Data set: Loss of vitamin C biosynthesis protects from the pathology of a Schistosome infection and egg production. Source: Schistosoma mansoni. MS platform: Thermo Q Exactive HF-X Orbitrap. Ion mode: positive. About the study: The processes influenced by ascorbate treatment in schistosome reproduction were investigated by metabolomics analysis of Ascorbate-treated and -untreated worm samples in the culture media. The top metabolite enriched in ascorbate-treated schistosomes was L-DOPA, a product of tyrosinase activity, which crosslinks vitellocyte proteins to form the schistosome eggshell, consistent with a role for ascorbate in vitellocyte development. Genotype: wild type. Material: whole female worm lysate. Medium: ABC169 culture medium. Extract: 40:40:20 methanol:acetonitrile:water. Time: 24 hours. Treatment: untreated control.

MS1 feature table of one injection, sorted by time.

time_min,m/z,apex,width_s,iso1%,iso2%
1.17,724.526,1.8e6,12,-,-
1.17,168.138,1.8e6,9,-,-
1.17,167.083,1.8e6,12,-,-
1.17,822.599,1.7e6,12,-,-
1.17,358.221,1.7e6,11,-,-
1.17,79.052,1.7e6,12,-,-
1.17,164.143,1.6e6,8,-,-
1.17,145.122,1.6e6,11,-,-
1.17,750.541,1.6e6,8,-,-
1.17,185.117,1.5e6,12,-,-
1.17,757.555,1.5e6,10,-,-
1.17,865.649,1.5e6,11,-,-
1.17,200.128,1.4e6,10,-,-
1.17,258.206,1.4e6,10,-,-
1.17,267.195,1.2e6,10,-,-
1.17,778.536,1.2e6,7,-,-
1.17,147.116,1.1e6,9,-,-
1.17,209.117,9.9e5,12,-,-
1.17,87.062,9.4e5,7,-,-
1.17,407.336,9.0e5,9,-,-
1.19,486.361,2.5e6,11,-,-
1.19,627.533,2.0e6,8,-,-
1.19,169.122,1.8e6,11,-,-
1.19,320.206,1.4e6,10,-,-
1.19,719.576,1.4e6,7,-,-
1.19,82.065,1.4e6,10,-,-
1.19,225.388,1.3e6,9,-,-
1.19,419.168,1.1e6,9,-,-
1.19,316.230,1.0e6,7,-,-
1.19,332.279,9.6e5,8,-,-
1.19,260.148,9.1e5,7,-,-
1.19,798.561,8.5e5,7,-,-
1.19,156.102,8.4e5,15,-,-
1.21,226.216,1.9e6,12,-,-
1.21,154.122,9.7e5,7,-,-
1.21,77.820,8.7e5,17,-,-
1.21,77.865,8.5e5,12,-,-
1.23,230.174,2.7e6,14,-,-
1.23,198.148,2.5e6,10,-,-
1.23,202.107,2.5e6,10,-,-
